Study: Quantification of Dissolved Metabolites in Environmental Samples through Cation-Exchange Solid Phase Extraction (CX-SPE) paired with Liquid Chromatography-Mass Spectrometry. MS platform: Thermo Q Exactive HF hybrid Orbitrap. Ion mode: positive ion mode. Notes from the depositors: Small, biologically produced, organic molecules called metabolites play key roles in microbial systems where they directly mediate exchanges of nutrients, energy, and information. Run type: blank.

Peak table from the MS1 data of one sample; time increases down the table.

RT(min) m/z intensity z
12.84 229.118 1.6e4 -
12.84 180.982 1.6e4 -
12.84 352.928 1.3e4 -
12.86 294.952 6.9e4 -
12.86 278.969 1.9e4 -
12.86 378.951 1.5e4 -
12.88 532.439 1.4e4 -
12.88 121.076 1.3e4 -
12.88 393.291 1.3e4 -
12.88 206.046 1.3e4 -
12.93 279.903 1.4e4 -
12.93 338.870 1.2e4 -
12.96 276.895 1.8e4 -
12.97 160.901 1.4e4 -
12.97 152.071 1.3e4 -
12.97 105.034 1.2e4 -
12.99 378.863 1.8e4 -
12.99 167.154 1.5e4 -
12.99 352.259 1.2e4 -
13.01 167.093 1.4e4 -
13.02 165.991 1.5e4 -
13.06 421.173 1.3e4 -
13.07 180.102 1.2e4 -
13.09 98.097 1.5e4 -
13.09 217.107 1.3e4 -
13.09 144.081 1.3e4 -
13.09 106.065 1.2e4 -
13.11 181.033 7.1e4 -
13.11 515.988 1.2e4 -
13.12 340.042 2.1e4 -
13.14 120.941 1.9e4 -
13.14 262.900 1.7e4 -
13.14 467.988 1.6e4 -
13.14 96.958 1.6e4 -
13.14 141.066 1.4e4 -
13.14 239.149 1.4e4 -
13.15 296.053 6.9e4 -
13.15 362.023 6.0e4 -
13.15 157.134 1.9e4 -
13.15 107.967 1.6e4 -
13.15 329.280 1.4e4 -
13.17 213.094 2.3e4 -
13.19 252.025 4.5e4 -
13.19 398.000 1.6e4 -
13.19 346.883 1.3e4 -
13.19 147.984 1.3e4 -
13.20 143.040 1.6e4 -
13.20 108.045 1.4e4 -
13.20 167.093 1.3e4 -
13.22 402.016 3.3e4 -
13.22 270.894 1.2e4 -
13.22 101.079 1.2e4 -
13.22 183.102 1.2e4 -
13.24 419.982 1.5e4 -
13.27 78.956 5.2e4 -
13.27 411.260 1.3e4 -
13.27 413.266 1.2e4 -
13.27 393.291 1.2e4 -
13.29 334.944 1.5e4 -
13.29 536.165 1.2e4 -
13.30 332.869 2.1e4 -
13.32 200.975 2.4e4 -
13.32 209.013 2.2e4 -
13.32 164.971 1.7e4 -
13.32 336.862 1.6e4 -
13.32 369.101 1.5e4 -
13.33 464.883 1.4e4 -
13.33 151.050 1.3e4 -
13.37 178.993 3.2e4 -
13.37 210.930 1.7e4 -
13.38 240.967 1.8e4 -
13.38 89.060 1.2e4 -
13.42 202.934 3.4e4 -
13.42 317.997 1.6e4 -
13.42 515.988 1.2e4 -
13.43 380.900 1.8e4 -
13.43 137.071 1.4e4 -
13.43 232.062 1.3e4 -
13.47 198.185 1.2e4 -
13.48 186.953 2.0e4 -
13.48 424.864 1.4e4 -
13.50 226.905 3.5e4 -
13.50 357.990 1.8e4 -
13.50 228.902 1.6e4 -
13.50 270.909 1.5e4 -
13.50 316.015 1.4e4 -
13.51 208.934 3.4e4 -
13.51 467.988 1.6e4 -
13.51 432.238 1.2e4 -
13.53 430.023 1.5e4 -
13.53 137.107 1.3e4 -
13.53 139.075 1.3e4 -
13.56 158.986 1.6e4 -
13.63 422.869 2.1e4 -
13.63 401.887 1.5e4 -
13.65 202.922 3.2e4 -
13.65 374.029 1.5e4 -
13.65 184.170 1.3e4 -
13.65 190.108 1.3e4 -
13.65 486.865 1.2e4 -
13.68 178.986 3.5e4 -
13.68 198.965 1.3e4 -
13.68 147.984 1.2e4 -
13.68 162.103 1.2e4 -
13.70 164.136 1.4e4 -
13.70 229.199 1.2e4 -
13.73 376.008 1.4e4 -
13.75 144.081 1.5e4 -
13.76 96.056 4.8e4 -
13.76 112.062 4.6e4 -
13.76 97.051 1.7e4 -
13.76 70.041 1.7e4 -
13.76 108.045 1.4e4 -
13.76 86.097 1.4e4 -
13.76 120.081 1.3e4 -
13.78 120.056 2.8e4 -
13.78 135.067 1.6e4 -
13.78 84.081 1.3e4 -
13.81 137.071 1.3e4 -
13.86 126.078 2.3e4 -
13.86 268.947 2.0e4 -
13.86 142.004 1.3e4 -
13.86 142.948 1.2e4 -
13.88 305.048 2.2e4 -
13.88 101.079 1.5e4 -
13.91 115.964 1.6e4 -
13.91 134.097 1.3e4 -
13.91 158.097 1.3e4 -
13.93 340.882 6.4e4 -
13.93 292.876 4.9e4 -
13.93 250.892 4.9e4 -
13.95 230.916 5.1e4 -
13.95 296.918 4.1e4 -
13.95 144.113 1.8e4 -
13.95 244.933 1.6e4 -
13.95 208.939 1.5e4 -
13.96 146.926 2.3e4 -
13.96 398.000 1.5e4 -
13.96 189.114 1.4e4 -
13.96 90.055 1.3e4 -
13.96 722.509 1.2e4 -
13.98 214.984 2.7e4 -
13.98 290.884 2.7e4 -
13.98 446.846 1.7e4 -
14.00 141.983 2.2e4 -
14.00 540.211 1.9e4 -
14.00 526.884 1.5e4 -
14.00 398.840 1.5e4 -
14.00 274.936 1.4e4 -
14.00 266.915 1.3e4 -
14.00 467.988 1.2e4 -
14.00 180.102 1.2e4 -
14.01 402.883 3.0e4 -
14.01 424.024 1.6e4 -
14.03 294.874 1.9e4 -
14.03 229.118 1.2e4 -
14.06 193.002 4.7e4 -
14.06 432.238 1.6e4 -
14.06 492.324 1.6e4 -
14.06 105.070 1.2e4 -
14.08 232.912 1.9e4 -
14.08 108.081 1.5e4 -
14.08 464.993 1.4e4 -
14.08 286.859 1.4e4 -
14.09 380.875 2.4e4 -
14.11 157.134 1.2e4 -
14.13 134.071 1.4e4 -
14.13 360.868 1.3e4 -
14.14 318.901 4.1e4 -
14.14 184.920 3.0e4 -
14.14 194.988 1.7e4 -
14.14 298.944 1.5e4 -
14.14 399.891 1.4e4 -
14.14 216.970 1.3e4 -
14.16 322.910 3.0e4 -
14.16 200.968 1.9e4 -
14.16 268.893 1.7e4 -
14.16 160.023 1.3e4 -
14.16 203.956 1.3e4 -
14.16 352.259 1.2e4 -
14.18 165.991 1.4e4 -
14.19 186.912 3.3e4 -
14.19 162.929 2.4e4 -
14.19 194.997 2.0e4 -
14.19 229.199 1.5e4 -
14.19 86.072 1.3e4 -
14.19 356.856 1.3e4 -
14.19 150.113 1.3e4 -
14.21 401.887 1.6e4 -
14.21 164.930 1.5e4 -
14.24 722.509 1.5e4 -
14.24 344.892 1.4e4 -
14.26 250.025 2.9e4 -
14.26 121.966 1.2e4 -
14.28 222.950 1.9e4 -
14.29 167.997 1.5e4 -
14.29 189.114 1.3e4 -
14.31 288.995 2.2e4 -
14.31 492.922 1.8e4 -
14.31 232.998 1.5e4 -
